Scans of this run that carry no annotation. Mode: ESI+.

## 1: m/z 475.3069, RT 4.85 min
-----
80.0503=1
85.0964=1
89.0549=3
99.1084=1
102.0636=1
117.0861=1
127.1434=1
133.0826=4
134.0872=1
149.1419=1
155.0956=2
159.1088=1
177.1124=3
183.2098=1
188.1008=1
199.1210=2
210.1116=1
227.2359=1
252.1535=1
254.1495=1
373.2144=2
417.7734=1
436.1800=1
449.1617=1
454.1678=1
464.3134=2
464.8221=1
472.1685=1
472.3005=3
472.8002=3
473.3037=1
473.3450=1
475.3070=100
-----

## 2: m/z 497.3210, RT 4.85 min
-----
85.0971=2
89.0553=5
133.0840=2
144.0731=1
155.0085=2
155.0952=1
166.0877=4
173.0247=2
177.1097=2
178.1267=1
188.1017=1
229.0471=1
266.1852=1
298.1653=1
375.1930=1
395.2278=1
420.9395=1
474.1365=1
486.3138=1
490.4044=1
494.3044=2
494.3456=1
494.8152=2
495.3370=1
497.3196=100
-----

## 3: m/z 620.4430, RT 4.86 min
-----
321.2382=15
322.2414=3
331.9622=2
393.9684=2
475.9939=2
477.9887=5
540.0016=9
558.0171=3
617.4193=3
620.4435=100
-----

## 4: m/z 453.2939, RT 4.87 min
-----
85.0978=1
87.0377=1
89.0546=2
99.1117=1
102.0608=2
124.0773=1
133.0815=5
144.0757=1
155.0874=1
166.0877=1
177.1112=3
183.2085=1
199.1289=1
210.1153=1
211.1185=1
221.1397=2
351.7012=1
450.2838=1
450.7886=2
453.2941=100
-----

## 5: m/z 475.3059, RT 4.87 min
-----
85.0962=1
89.0547=2
90.0584=1
99.1178=1
113.1254=1
117.0884=1
133.0841=3
136.9981=1
144.0699=1
145.0789=1
151.0959=1
155.0980=1
166.0857=1
177.1103=3
193.0642=1
210.1064=1
219.0030=3
254.1331=1
271.2626=1
275.0658=1
293.0745=2
328.6826=1
349.1345=2
351.1962=1
373.2151=2
374.2162=1
384.2254=1
449.1741=1
454.1860=1
464.3138=2
472.1983=1
472.2876=2
472.8012=2
473.3426=1
473.7277=1
475.3070=100
-----

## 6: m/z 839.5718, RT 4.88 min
-----
501.2528=1
835.6108=1
836.6108=2
837.6288=1
839.5707=100
-----

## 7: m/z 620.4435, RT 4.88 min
-----
321.2426=4
477.9858=2
540.0075=6
620.4439=100
-----

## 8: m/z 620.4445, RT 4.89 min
-----
477.9878=2
540.0089=3
558.0136=3
620.4422=100
-----

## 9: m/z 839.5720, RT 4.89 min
-----
89.0546=1
501.2574=1
768.2342=1
835.6169=1
836.6307=1
837.5540=1
839.5707=100
-----

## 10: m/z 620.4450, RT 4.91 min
-----
477.9855=3
540.0040=7
558.0178=2
620.4423=100
-----

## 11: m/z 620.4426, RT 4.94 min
-----
540.0059=4
620.4427=100
-----

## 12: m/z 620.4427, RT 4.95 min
-----
540.0017=3
558.0209=2
620.4427=100
-----

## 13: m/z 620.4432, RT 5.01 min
-----
245.9337=2
393.9683=2
475.9932=3
477.9951=2
540.0039=8
558.0172=3
620.4426=100
-----

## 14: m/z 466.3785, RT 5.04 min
-----
85.0971=6
89.0558=61
90.0590=17
91.0599=4
98.1010=5
99.1129=12
100.1148=4
113.1291=12
117.0862=5
125.1199=6
127.1504=5
131.0671=6
133.0812=100
134.0909=7
135.1021=5
177.0756=6
177.1103=56
183.2135=14
195.1203=17
195.1447=5
221.1336=9
223.1544=6
239.1537=11
261.1592=6
271.2686=17
272.2727=5
273.2789=5
283.1753=74
284.1711=17
303.3197=5
355.0676=5
387.1897=5
407.2196=4
466.3810=26
-----

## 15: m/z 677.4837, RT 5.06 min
-----
119.0792=2
193.1199=2
197.0967=2
221.1353=2
244.0904=2
252.0633=4
275.2793=3
318.9367=2
337.1040=25
338.1002=3
339.2083=2
349.3316=2
351.2210=2
359.2374=2
361.2742=4
364.1930=2
364.2363=2
365.1374=31
366.1329=10
385.1714=4
442.2282=2
499.2858=3
503.2855=3
507.2244=2
577.2725=3
619.4456=2
620.3895=2
620.4248=3
622.3584=3
635.4205=2
661.5121=2
662.4155=3
673.4233=4
675.0736=3
675.4333=4
677.4815=100
-----

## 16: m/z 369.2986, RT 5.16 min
-----
123.1106=5
129.1006=5
203.1051=5
209.0775=5
217.1388=5
220.2128=3
237.1095=5
282.2764=4
297.1373=4
339.1345=4
367.1307=16
369.2961=100
-----

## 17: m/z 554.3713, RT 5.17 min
-----
119.0459=5
126.0519=4
181.1179=4
181.1471=3
223.0621=3
223.1005=2
255.1402=4
259.0762=3
279.2291=3
315.1554=3
316.2726=2
326.0210=3
369.2931=3
374.2267=3
378.2845=3
387.1576=2
405.2321=2
413.2861=5
418.1495=2
422.2770=3
427.2906=3
463.1832=2
466.9631=2
499.3312=3
521.4379=3
522.1172=3
536.3849=2
548.1013=4
551.6324=7
551.9980=3
552.2633=3
552.6276=4
552.7892=3
554.3726=100
-----

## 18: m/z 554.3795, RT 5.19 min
-----
89.0546=5
181.1020=8
186.1214=19
209.1364=7
225.0456=5
243.1224=9
261.1041=6
283.1477=4
331.2893=6
337.0978=5
357.2876=6
361.2770=4
371.0897=5
418.7890=5
433.2950=7
441.6884=9
466.2635=6
473.9529=5
475.2686=6
506.3275=6
517.3406=5
519.2865=5
537.1212=6
539.3761=5
550.6261=6
551.4038=12
551.6295=13
551.8398=5
552.3395=12
552.6768=6
554.3721=100
-----

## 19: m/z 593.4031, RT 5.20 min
-----
126.0956=6
171.0568=5
203.1794=4
215.1745=5
217.1021=6
219.8465=5
236.1961=6
245.1657=4
251.1986=9
290.1697=4
295.1691=6
303.1715=4
306.0013=4
338.1126=4
368.1874=4
429.0392=4
433.2508=8
453.2151=5
453.3606=4
529.4464=5
548.2966=5
549.8234=5
555.4047=5
557.4797=5
572.3214=4
573.3927=6
588.1317=4
589.4377=5
590.3657=9
590.4340=35
590.5007=13
590.8876=11
591.4358=12
591.6973=6
591.8762=8
593.4066=100
-----

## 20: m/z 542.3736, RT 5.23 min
-----
81.0267=53
81.0632=28
99.0788=35
101.0543=35
109.0244=42
115.0712=70
133.0994=30
151.1103=35
156.0927=33
166.0854=42
177.1662=37
198.1245=37
233.1887=27
289.2301=45
291.1871=28
311.1547=27
325.0942=27
347.1630=47
350.1925=38
361.1927=27
379.8023=42
389.3417=33
416.3612=38
417.2201=30
433.3105=30
446.2217=38
447.2852=35
477.8360=27
487.2642=38
501.3241=32
523.4148=100
529.4128=33
540.3580=35
540.4368=67
542.3738=62
-----

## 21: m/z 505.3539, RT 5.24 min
-----
101.0544=3
137.1284=3
151.0913=5
197.1273=3
213.9296=3
243.1140=4
247.0522=3
265.1706=5
350.3544=3
361.3208=3
367.1996=3
377.2801=3
385.1304=3
402.0166=3
427.2690=3
436.1756=3
439.1827=3
447.2894=4
463.1837=3
469.2533=3
485.3507=4
493.4067=3
502.2335=3
502.2933=3
502.3784=42
503.2865=3
503.3171=4
503.3820=14
505.3518=100
-----

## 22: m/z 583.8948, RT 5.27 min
-----
136.0725=5
175.1333=13
183.9974=4
185.0784=7
189.0993=4
198.9762=6
226.0859=5
234.9982=4
262.9906=5
263.9958=4
265.0027=4
267.1649=5
277.1079=5
313.1972=6
321.0428=4
338.1068=6
341.1608=4
348.1699=8
357.2812=4
365.1386=7
413.1506=4
429.3392=4
443.3221=4
449.2014=4
451.1978=4
503.8948=4
506.2717=6
543.0159=4
572.4069=6
580.8859=5
581.0246=8
581.3929=5
582.3322=12
582.3834=10
583.8916=100
-----

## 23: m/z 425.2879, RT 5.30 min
-----
107.0821=4
177.1094=4
180.9905=4
195.1252=4
203.1812=3
225.1582=3
230.1976=3
237.0490=3
362.2696=4
367.1932=3
368.3910=3
393.3405=3
423.3451=3
423.3705=3
425.2883=100
-----

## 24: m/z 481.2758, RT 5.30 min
-----
133.0833=3
155.1779=4
199.1466=4
200.0720=5
236.0693=4
263.2416=4
277.1248=4
283.1942=3
284.1831=4
313.1122=5
316.1840=4
361.1655=3
403.3033=4
406.2368=4
425.2043=4
425.3120=5
441.2836=4
443.3465=14
444.3088=8
463.3699=3
463.8233=3
465.7639=4
473.1515=4
474.2535=5
478.3383=3
478.9941=3
479.3484=19
481.2763=100
-----

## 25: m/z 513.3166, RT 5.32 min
-----
99.0749=3
205.2004=3
221.0146=3
274.9811=3
295.0276=2
321.1635=3
337.0995=5
339.7398=2
356.2752=4
367.2088=3
395.2656=3
408.8039=3
415.9721=2
417.2325=4
420.2469=2
426.3126=2
440.2714=3
481.3206=2
493.3805=3
496.4516=2
499.3503=3
510.2939=5
510.3813=2
510.8202=2
511.3445=13
513.3192=100
-----

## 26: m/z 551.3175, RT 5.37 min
-----
83.0789=3
158.9855=2
159.0919=2
174.0888=3
183.2140=4
208.8646=3
223.0914=2
227.0613=3
230.1785=2
254.1420=4
296.2260=3
357.2697=3
372.0950=3
395.8679=2
398.3186=2
415.2168=2
451.2603=2
451.2865=2
452.3723=3
477.2493=8
481.2017=3
495.2449=3
509.3263=2
531.2336=2
531.4139=5
548.3855=3
549.3050=6
549.3848=6
551.3163=100
-----

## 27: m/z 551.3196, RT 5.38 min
-----
151.1121=2
177.1076=2
211.0411=2
218.9243=2
277.1177=2
286.1820=2
286.2993=2
295.3128=2
300.8115=2
337.1032=1
380.2621=1
398.2547=2
415.2552=1
449.2567=2
451.2722=3
451.3582=1
461.3562=1
477.2202=2
477.2454=2
482.8896=1
494.3519=2
495.0007=2
508.2656=1
529.4192=1
533.3519=2
535.3269=1
540.3432=2
548.0455=1
549.2399=1
549.3012=4
549.3860=1
549.6134=1
551.3203=100
-----

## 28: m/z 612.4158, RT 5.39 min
-----
117.0885=3
202.8635=4
295.2053=3
295.2428=2
297.0043=3
301.2036=3
306.0902=3
332.2108=3
337.2860=2
338.1275=4
357.2200=3
389.2690=3
390.7633=3
394.3450=3
443.2449=2
447.3797=3
447.4118=2
469.3452=4
470.1592=2
471.2253=2
505.2613=2
527.8002=2
533.2907=2
567.3193=3
568.0272=2
572.3729=2
593.2720=3
593.4772=2
607.9818=2
608.9764=2
609.3486=6
609.4068=9
609.4868=2
610.0181=3
610.8351=3
612.4142=100
-----

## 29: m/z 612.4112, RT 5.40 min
-----
77.0540=2
157.1189=2
170.9659=4
186.1285=2
195.0186=2
199.1874=5
207.1772=3
215.1417=2
229.1627=3
245.1651=3
269.1217=2
283.0828=2
302.2121=4
304.8263=2
372.2363=2
389.2531=4
423.2142=2
442.1563=2
444.9001=3
505.3127=3
525.7189=2
532.3175=2
551.7571=3
571.2468=2
572.7527=3
593.0013=2
604.4019=2
605.4673=2
609.3286=5
609.3849=4
609.4435=2
609.7539=3
609.8885=4
610.3728=2
612.4139=100
-----

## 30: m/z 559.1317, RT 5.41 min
-----
81.0249=1
117.0902=1
155.0773=1
186.1245=1
190.9841=1
195.1471=1
200.1135=1
203.1120=2
209.1523=1
224.0727=1
225.0573=1
227.0576=1
229.1384=1
264.1290=2
283.0544=1
285.0565=1
298.1290=2
299.0787=1
301.0466=1
355.0644=1
357.0667=7
358.0414=1
359.1972=1
370.0753=1
372.0966=3
373.0984=3
374.1182=1
413.2852=1
430.0549=1
503.3218=1
521.3322=2
523.2859=1
529.0644=1
556.0315=1
556.3378=2
559.1301=100
-----

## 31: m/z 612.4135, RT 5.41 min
-----
109.1011=3
150.0652=3
157.0963=3
177.1135=3
187.1267=3
232.0347=2
233.1772=3
249.0375=3
263.2367=2
295.2246=3
296.1498=2
297.2369=2
297.8342=2
311.1768=2
329.1997=3
331.2277=3
333.1789=2
349.1642=2
389.2431=2
389.2868=2
469.3603=2
485.3806=2
545.8204=3
563.4624=3
564.1813=2
570.4260=2
587.6912=2
589.3574=2
606.5940=3
608.9177=3
609.3239=5
609.4612=2
609.8616=2
610.0246=3
610.4815=2
612.4136=100
-----

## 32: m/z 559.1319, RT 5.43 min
-----
87.0436=2
139.0714=2
158.9816=3
213.0334=2
225.0488=2
225.0632=3
227.0362=2
227.1635=4
231.1405=4
233.0798=3
249.1470=4
259.0502=3
265.0175=3
266.1491=2
267.0000=4
267.1525=2
283.0280=2
298.1381=2
301.0571=4
301.2162=5
337.2420=3
355.0706=5
356.0699=2
356.0983=3
365.2671=2
367.2697=2
371.1017=7
375.0945=2
447.2852=2
505.2974=3
541.3373=2
550.3620=4
555.3638=3
557.2487=3
557.3808=6
559.1331=100
-----

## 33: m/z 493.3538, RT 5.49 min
-----
149.0573=100
150.0609=12
265.2578=6
309.2783=83
310.2797=32
327.2914=7
491.3609=5
-----

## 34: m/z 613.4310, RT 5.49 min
-----
117.0836=3
121.0996=5
137.1030=3
149.0511=3
155.1008=3
166.1315=3
175.1278=3
202.8978=4
203.1018=4
242.8626=3
255.1585=3
279.2266=3
288.8796=4
297.1325=4
304.9680=3
309.2790=5
322.2577=3
327.2288=4
329.2604=3
336.1843=3
355.0722=3
371.0967=3
392.1641=3
450.2184=4
487.1339=4
513.3051=4
530.1720=3
553.2670=3
573.6994=3
575.0593=3
595.5367=3
610.4132=6
611.4204=15
611.5129=3
611.9208=7
613.4286=100
-----

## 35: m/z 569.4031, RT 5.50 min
-----
91.0727=4
107.0818=5
142.9343=4
176.0454=3
179.1011=3
190.9003=5
190.9892=4
202.0082=4
210.1415=3
228.2006=4
248.2504=4
255.1232=3
277.8716=4
288.9028=4
289.8624=3
292.8518=4
311.2735=3
365.1319=3
366.9804=3
391.2274=3
407.0293=3
409.3304=3
459.4042=3
487.2812=5
503.2109=4
553.4285=3
566.2791=4
566.3604=6
566.4139=3
566.6512=5
567.3101=13
567.3750=8
567.4194=7
567.6087=4
567.8798=3
569.4022=100
-----

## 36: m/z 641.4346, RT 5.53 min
-----
117.0863=3
133.0825=2
146.0541=2
206.1026=2
237.1152=2
273.1838=2
274.1874=2
279.1908=4
295.1101=2
319.0905=4
325.2055=4
338.1024=2
360.2456=4
377.7449=3
391.2958=3
407.3015=2
408.2914=2
447.2924=3
483.3957=2
506.3498=2
601.0179=2
623.5499=2
630.4424=8
638.3705=2
638.9466=4
639.3575=3
639.3898=3
639.4507=2
639.5361=3
641.4333=100
-----

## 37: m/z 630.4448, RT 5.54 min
-----
85.0980=8
99.0690=9
101.0907=18
114.9987=8
115.0740=13
117.0864=45
166.0862=11
166.1215=17
175.1247=13
186.1228=100
203.1756=8
215.1506=22
233.1713=12
234.1673=8
236.8876=10
244.1698=29
273.1832=17
313.1959=13
314.2027=8
331.2037=13
332.2229=8
371.2410=13
389.2469=11
389.7446=7
390.2592=9
425.3738=11
429.2734=8
505.3279=26
545.3726=14
546.3818=8
561.3616=9
563.3816=16
628.3852=10
630.4518=11
-----

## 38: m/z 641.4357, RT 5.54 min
-----
108.0787=3
115.0640=2
117.0852=3
122.0295=3
175.1272=4
186.1214=3
188.9786=2
215.1406=2
217.1091=2
219.0670=3
233.1750=4
235.0245=2
273.1811=2
278.6958=5
279.1790=3
320.1519=2
337.1015=3
342.7662=2
347.1561=2
347.1836=2
371.2357=2
372.2480=2
373.2380=3
387.1696=3
388.2433=2
408.3162=2
468.2783=2
498.0739=3
525.1811=2
568.8344=3
630.4189=2
634.5984=3
638.6313=2
639.4718=3
639.8266=3
641.4324=100
-----

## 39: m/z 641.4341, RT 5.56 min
-----
101.0535=2
115.0677=4
124.9989=4
149.0611=3
197.1197=4
215.1459=5
222.8811=3
233.1710=5
236.1544=4
253.0369=2
263.0016=6
272.8930=2
277.1020=3
279.7033=3
283.2820=3
313.1971=2
325.1941=4
327.1167=3
331.2133=4
337.0998=3
341.8380=3
355.0688=4
377.3211=3
398.1737=2
430.1437=3
468.6608=2
475.0383=3
483.3093=3
484.8091=3
534.2321=2
596.0563=2
612.1383=2
638.5179=2
638.9443=2
639.4051=3
641.4341=100
-----

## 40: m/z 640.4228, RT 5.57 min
-----
133.0863=13
134.0864=10
173.1173=9
205.0764=9
209.1261=9
237.1229=8
244.1729=14
273.2494=13
275.1842=7
309.2788=7
311.3002=9
325.2032=8
326.2327=12
357.7173=7
365.1369=8
391.2978=10
397.3255=7
428.6938=10
430.9364=7
451.3071=8
458.9851=7
467.3091=8
487.3590=14
511.0671=7
574.0284=8
585.9666=11
597.1658=7
598.2528=7
619.4379=9
624.4534=8
626.4310=9
637.4786=16
638.0615=7
638.4467=8
638.5067=9
640.4266=100
-----

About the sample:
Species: Homo sapiens
Mass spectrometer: maXis
Material: feces
Clinical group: healthy
Title: DrugMetabolism
Tags: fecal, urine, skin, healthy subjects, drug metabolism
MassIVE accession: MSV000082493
